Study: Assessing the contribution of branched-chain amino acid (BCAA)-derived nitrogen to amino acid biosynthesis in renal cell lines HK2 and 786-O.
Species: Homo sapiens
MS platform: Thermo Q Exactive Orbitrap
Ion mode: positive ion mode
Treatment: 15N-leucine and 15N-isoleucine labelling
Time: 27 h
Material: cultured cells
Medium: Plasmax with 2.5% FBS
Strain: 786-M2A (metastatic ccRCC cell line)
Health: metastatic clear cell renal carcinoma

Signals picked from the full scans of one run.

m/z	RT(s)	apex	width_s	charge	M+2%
664.055	419	4.0e5	24	-	-
500.052	419	2.2e5	14	-	-
397.043	419	2.2e5	26	-	-
666.052	419	2.1e5	22	-	-
506.008	419	1.8e5	24	-	-
502.050	419	1.5e5	18	-	-
417.553	419	1.5e5	8	-	-
337.049	419	1.4e5	24	-	-
507.043	419	1.2e5	14	-	-
605.062	420	1.1e6	27	1	94
554.056	420	1.1e6	23	1	40
660.061	420	9.0e5	32	1	-
287.043	420	7.5e5	29	-	-
609.056	420	7.1e5	24	-	-
716.022	420	6.6e5	38	-	-
395.046	420	6.5e5	32	-	-
550.062	420	6.4e5	18	-	-
79.229	420	3.7e5	31	-	-
79.007	420	3.0e5	29	-	-
79.451	420	2.9e5	8	-	-
289.040	420	2.6e5	31	-	-
79.005	420	2.3e5	31	-	-
473.552	420	1.9e5	9	-	-
365.549	420	1.6e5	8	-	-
526.554	420	1.5e5	9	-	-
442.058	421	1.1e6	29	-	-
495.061	421	9.7e5	31	-	-
553.057	421	8.9e5	20	-	-
551.060	421	6.2e5	19	-	-
447.049	421	3.3e5	5	-	-
79.227	421	3.2e5	31	-	-
339.047	421	2.5e5	6	-	-
79.449	421	2.4e5	31	-	-
419.550	421	1.8e5	5	-	-
78.785	421	1.8e5	27	-	-
549.064	421	1.8e5	6	-	-
79.673	421	1.7e5	28	-	-
94.065	421	1.6e5	12	-	-
163.096	421	1.5e5	10	-	-
131.106	421	9.0e4	13	-	-
283.049	423	8.0e5	32	-	-
723.049	423	3.8e5	26	-	-
181.037	423	3.3e5	28	-	-
344.041	423	3.1e5	27	-	-
604.062	423	2.4e5	9	-	-
78.784	423	1.2e5	28	-	-
285.046	424	1.1e6	32	-	-
450.046	424	8.8e5	29	-	-
179.040	424	8.8e5	31	-	-
662.058	424	6.4e5	31	-	-
505.046	424	5.6e5	26	-	-
656.067	424	5.1e5	28	-	-
720.016	425	6.2e5	43	-	-
722.014	427	3.9e5	42	-	-
157.024	427	2.5e5	8	-	-
223.107	429	4.3e5	6	-	-
91.054	429	1.6e5	10	-	-
95.049	429	1.4e5	6	-	-
117.091	429	1.3e5	10	-	-
119.049	430	1.1e6	10	-	-
147.044	430	1.1e6	12	-	-
214.099	430	3.7e5	6	-	-
156.983	430	3.6e5	57	-	-
121.064	430	2.9e5	9	-	-
98.984	432	5.9e5	37	-	-
203.052	432	5.2e5	10	-	-
118.086	432	4.3e5	5	-	-
261.089	432	3.8e5	7	-	-
226.044	432	3.7e5	8	-	-
195.087	432	3.7e5	8	-	-
85.027	432	1.3e5	25	-	-
139.015	432	1.2e5	22	-	-
103.039	433	8.1e5	14	-	-
391.283	433	4.8e5	132	-	-
81.044	433	3.3e5	6	-	-
158.081	434	3.1e5	29	-	-
284.003	434	1.2e5	18	-	-
333.029	435	3.8e5	12	-	-
306.180	435	1.1e5	10	-	-
88.075	437	6.7e5	37	-	-
350.325	437	2.8e5	8	-	-
162.154	438	5.2e5	12	-	-
570.455	439	2.7e5	6	-	-
611.182	441	1.2e5	89	-	-
162.140	442	9.9e5	12	-	-
162.053	442	9.5e5	15	-	-
496.419	442	2.0e5	13	-	-
148.097	443	1.7e5	11	-	-
162.095	444	9.9e5	10	-	-
98.984	444	5.8e5	9	-	-
172.096	444	3.3e5	128	-	-
364.341	444	1.8e5	17	-	-
162.076	446	3.3e5	9	-	-
160.133	447	2.6e5	18	-	-
610.181	447	2.2e5	12	-	-
87.044	447	1.7e5	13	-	-
111.117	448	9.9e5	47	-	-
162.147	448	4.2e5	10	-	-
313.175	448	2.6e5	132	-	-
232.190	449	2.7e5	124	-	-
262.143	449	2.2e5	91	-	-
157.097	449	2.1e5	32	-	-
253.179	449	2.0e5	118	-	-
147.120	449	1.7e5	17	-	-
132.065	449	1.4e5	23	-	-
306.253	449	1.3e5	13	-	-
442.070	451	1.3e5	13	-	-
151.111	451	1.3e5	61	-	-
141.113	452	1.2e6	32	-	-
98.984	453	6.4e5	12	-	-
123.055	453	3.1e5	119	-	-
270.957	453	2.1e5	17	-	-
512.414	453	2.0e5	79	-	-
139.050	453	1.3e5	19	-	-
235.153	453	1.2e5	19	-	-
272.954	453	9.9e4	14	-	-
204.086	455	3.4e5	19	-	-
122.096	455	1.9e5	111	-	-
220.169	455	1.1e5	80	-	-
109.101	455	1.1e5	72	-	-
188.128	455	9.3e4	112	-	-
98.983	456	5.9e5	6	-	-
298.096	456	1.9e5	112	-	-
247.166	456	1.7e5	112	-	-
366.131	456	8.6e4	13	-	-
261.120	457	1.1e6	123	-	-
144.102	457	6.0e5	24	1	-
302.146	457	1.6e5	62	-	-
395.354	457	1.1e5	8	-	-
225.122	457	1.0e5	98	-	-
159.157	457	9.6e4	10	-	-
135.101	458	1.1e6	10	-	-
180.101	458	1.1e5	21	-	-
270.180	458	9.8e4	18	-	-
162.128	460	1.9e5	10	-	-
342.201	461	4.0e5	25	-	-
432.067	461	2.0e5	32	-	-
262.123	461	1.6e5	32	-	-
82.052	461	1.5e5	132	-	-
183.084	461	1.1e5	11	-	-
147.022	461	9.3e4	16	-	-
98.984	462	6.5e5	9	-	-
198.112	462	1.2e5	105	-	-
139.086	462	9.6e4	10	-	-
213.159	462	8.8e4	81	-	-
177.054	464	2.2e5	111	-	-
128.070	464	1.6e5	108	-	-
408.367	464	1.6e5	108	-	-
390.284	464	1.3e5	19	-	-
168.123	464	9.4e4	100	-	-
88.075	465	6.9e5	10	-	-
246.094	465	2.7e5	23	-	-
343.204	465	8.9e4	10	-	-
247.078	466	6.6e5	23	-	-
102.127	466	4.8e5	114	-	-
354.284	466	2.1e5	118	-	-
145.097	466	2.0e5	25	-	-
84.044	467	1.0e6	6	-	-
146.165	469	8.2e5	38	-	-
206.071	469	7.5e5	25	1	-
430.070	469	2.0e5	33	-	-
198.185	469	1.9e5	118	-	-
138.066	469	1.5e5	103	-	-
148.034	469	1.1e5	14	-	-
309.041	469	8.9e4	18	-	-
165.113	470	1.5e5	112	-	-
97.039	470	1.2e5	74	-	-
155.106	470	1.2e5	51	-	-
439.381	470	9.1e4	71	-	-
241.154	471	9.7e5	136	-	-
186.112	471	8.9e4	71	-	-
166.053	472	9.9e5	19	1	5
156.101	472	9.7e4	94	-	-
109.064	472	8.6e4	71	-	-
468.388	474	1.9e5	119	-	-
260.221	474	1.6e5	105	-	-
155.046	474	1.4e5	93	-	-
254.993	474	1.1e5	77	-	-
280.164	476	2.4e5	108	-	-
188.035	476	1.4e5	18	-	-
278.092	476	8.7e4	23	-	-
149.026	476	8.6e4	10	-	-
135.101	477	9.7e5	8	-	-
264.158	477	1.3e5	99	-	-
343.233	479	1.3e5	22	-	-
248.060	480	1.2e5	22	-	-
277.088	481	8.5e5	23	-	-
250.987	481	1.1e5	84	-	-
176.110	483	9.1e4	19	-	-
135.101	484	9.5e5	10	-	-
269.039	484	2.3e5	22	-	-
445.163	484	1.1e5	14	-	-
344.227	484	8.7e4	98	-	-
257.148	485	2.0e5	111	-	-
175.107	486	1.0e6	22	-	-
146.165	486	7.9e5	15	-	-
148.096	486	2.3e5	28	-	-
173.020	486	1.0e5	14	-	-
197.089	488	1.8e5	19	-	-
291.020	488	1.4e5	20	-	-
183.101	488	1.2e5	100	-	-
131.106	488	9.6e4	104	-	-
200.200	488	8.8e4	72	-	-
98.984	489	7.4e5	28	-	-
140.010	489	3.7e5	119	-	-
335.156	489	2.2e5	90	-	-
316.187	489	1.2e5	70	-	-
136.105	489	1.1e5	30	-	-
88.050	489	1.1e5	51	-	-
162.091	490	1.1e5	27	-	-
162.132	490	1.1e5	19	-	-
252.996	491	5.7e5	130	-	-
242.157	491	1.6e5	104	-	-
336.309	491	1.3e5	110	-	-
392.286	491	1.2e5	100	-	-
204.123	491	1.1e5	48	-	-
115.094	494	2.1e5	117	-	-
128.107	494	1.5e5	131	-	-
304.299	494	9.5e4	69	-	-
332.998	496	3.8e5	119	-	-
98.984	498	6.5e5	6	-	-
117.065	498	1.5e5	30	-	-
400.243	500	1.8e5	108	-	-
164.066	500	1.4e5	76	-	-
261.159	500	1.1e5	74	-	-
184.081	500	8.7e4	80	-	-
144.927	502	1.1e5	53	-	-
199.180	502	1.1e5	91	-	-
129.077	502	1.1e5	80	-	-
344.090	503	1.9e5	18	-	-
156.138	504	3.7e5	126	-	-
212.084	504	1.7e5	53	-	-
144.138	504	8.6e4	68	-	-
263.073	505	4.0e5	37	-	-
332.184	505	3.8e5	118	-	-
240.107	508	1.4e5	18	-	-
540.445	508	1.1e5	88	-	-
187.998	508	1.1e5	70	-	-
350.986	508	1.1e5	65	-	-
348.989	508	1.1e5	49	-	-
338.265	508	1.0e5	36	-	-
527.433	508	8.9e4	72	-	-
202.921	509	1.3e5	41	-	-
98.984	510	6.4e5	24	-	-
168.945	510	1.8e5	36	-	-
268.892	510	9.2e4	23	-	-
135.101	512	1.0e6	48	-	-
276.195	512	6.0e5	130	-	-
309.202	512	3.6e5	67	-	-
136.061	512	3.0e5	114	-	-
212.105	513	1.8e5	56	-	-
234.917	514	3.2e5	36	-	-
88.075	517	7.0e5	49	-	-
274.909	517	1.6e5	34	-	-
112.120	517	1.3e5	104	-	-
348.027	517	9.4e4	107	-	-
203.052	518	8.8e5	29	-	-
310.234	518	3.2e5	88	-	-
108.080	518	1.3e5	85	-	-
275.257	518	1.3e5	109	-	-
323.159	518	9.1e4	28	-	-
102.055	519	5.6e5	5	-	-
413.265	519	1.2e5	49	-	-
189.073	519	1.1e5	55	-	-
158.096	519	9.8e4	107	-	-
483.407	519	9.4e4	42	-	-
88.075	523	7.1e5	9	-	-
130.159	523	4.5e5	92	-	-
89.059	523	1.5e5	118	-	-
126.021	524	4.1e5	4	-	-
244.078	524	3.0e5	30	-	-
125.071	524	2.9e5	117	-	-
405.198	524	2.4e5	108	-	-
269.993	524	1.5e5	10	-	-
614.481	524	1.0e5	46	-	-
159.995	524	8.9e4	6	-	-
120.060	524	8.9e4	15	-	-
327.050	524	8.5e4	9	-	-
152.128	526	1.8e5	122	-	-
212.064	526	1.5e5	19	-	-
221.138	526	1.0e5	85	-	-
164.029	527	6.2e5	11	-	-
344.033	527	2.6e5	114	-	-
305.068	527	2.5e5	9	-	-
538.161	527	1.4e5	105	-	-
556.440	527	1.3e5	105	-	-
155.117	527	1.1e5	107	-	-
158.165	527	9.0e4	10	-	-
98.984	528	6.0e5	5	-	-
146.081	528	1.3e5	47	-	-
160.096	528	1.0e5	89	-	-
120.053	528	9.1e4	10	-	-
462.145	528	8.7e4	5	-	-
406.130	530	4.9e5	30	-	-
375.116	530	3.8e5	10	-	-
311.025	530	2.3e5	9	-	-
448.062	530	1.6e5	17	-	-
234.064	530	1.5e5	33	-	-
277.198	530	1.4e5	105	-	-
121.062	530	1.1e5	18	-	-
168.076	530	1.0e5	17	-	-
158.173	530	8.7e4	58	-	-
447.159	530	8.5e4	14	-	-
385.127	531	8.3e5	18	-	-
288.252	531	8.0e5	132	-	-
275.103	531	7.3e5	32	1	-
233.062	531	2.8e5	15	-	-
130.086	531	2.6e5	116	-	-
161.092	531	2.5e5	18	-	-
316.283	531	2.3e5	128	-	-
537.164	531	1.8e5	112	-	-
89.071	531	1.8e5	116	-	-
386.124	531	1.7e5	23	-	-
274.091	531	1.6e5	20	-	-
358.196	531	1.4e5	18	-	-
189.123	531	1.1e5	79	-	-
168.068	531	1.0e5	37	-	-
212.011	531	1.0e5	17	-	-
458.021	531	1.0e5	5	-	-
333.007	531	9.7e4	9	-	-
596.214	531	9.6e4	19	-	-
233.149	531	9.0e4	61	-	-
206.146	531	8.8e4	95	-	-
128.017	532	8.0e5	5	-	-
88.075	532	7.2e5	13	-	-
141.138	532	3.0e5	31	-	-
180.044	532	2.4e5	105	-	-
90.091	532	2.2e5	122	-	-
446.064	532	1.6e5	18	-	-
103.086	532	1.1e5	86	-	-
445.163	533	9.7e5	29	1	-
195.087	533	6.2e5	39	-	-
193.094	533	4.3e5	42	-	-
212.126	533	2.4e5	10	-	-
127.086	533	1.8e5	74	-	-
126.016	533	1.6e5	9	-	-
228.268	533	1.2e5	77	-	-
292.101	533	1.1e5	22	-	-
191.127	533	1.0e5	98	-	-
98.060	533	9.2e4	17	-	-
205.085	533	8.7e4	14	-	-
381.072	535	6.7e5	24	1	10
194.117	535	4.7e5	114	-	-
441.995	535	2.7e5	23	-	-
463.977	535	2.0e5	6	-	-
427.153	535	1.6e5	30	-	-
567.010	535	1.4e5	20	-	-
528.068	535	1.1e5	8	-	-
212.177	535	1.0e5	22	-	-
401.194	535	1.0e5	16	-	-
145.979	535	9.7e4	84	-	-
383.216	535	9.6e4	81	-	-
120.051	535	9.0e4	14	-	-
213.093	536	3.0e5	37	-	-
310.112	536	2.9e5	20	-	-
294.999	536	2.7e5	25	-	-
86.060	537	8.0e5	90	-	-
229.118	537	2.3e5	55	-	-
245.079	537	2.2e5	13	-	-
237.910	537	2.2e5	77	-	-
148.042	537	1.8e5	15	-	-
670.042	537	1.3e5	17	-	-
421.597	537	9.3e4	12	-	-
400.027	537	8.8e4	15	-	-
199.179	537	8.6e4	11	-	-
116.070	538	8.0e5	22	-	-
315.157	538	6.6e5	32	-	-
126.016	538	3.1e5	5	-	-
125.107	538	2.4e5	105	-	-
570.177	538	2.2e5	17	-	-
256.165	538	2.1e5	109	-	-
351.112	538	1.7e5	24	-	-
273.017	538	1.5e5	15	-	-
232.040	538	1.4e5	33	-	-
126.035	538	1.4e5	20	-	-
126.028	538	1.2e5	15	-	-
228.122	538	9.9e4	107	-	-
127.025	540	9.0e5	17	-	-
484.105	540	6.8e5	13	1	-
236.112	540	2.1e5	108	-	-
248.112	540	1.9e5	17	-	-
322.153	540	1.9e5	41	-	-
423.181	540	1.7e5	20	-	-
648.060	540	1.3e5	13	-	-
692.023	540	1.3e5	14	-	-
246.133	540	1.2e5	47	-	-
115.075	540	1.0e5	108	-	-
495.108	540	9.0e4	8	-	-
133.085	540	8.8e4	23	-	-
245.112	540	8.6e4	24	-	-
98.984	541	6.6e5	13	-	-
143.048	541	5.8e5	18	-	-
359.090	541	4.8e5	15	-	-
108.011	541	4.2e5	18	-	-
523.046	541	4.1e5	13	-	-
545.028	541	2.4e5	18	-	-
212.062	541	2.0e5	25	-	-
376.050	541	1.7e5	10	-	-
244.117	541	1.6e5	72	-	-
306.180	541	1.4e5	109	-	-
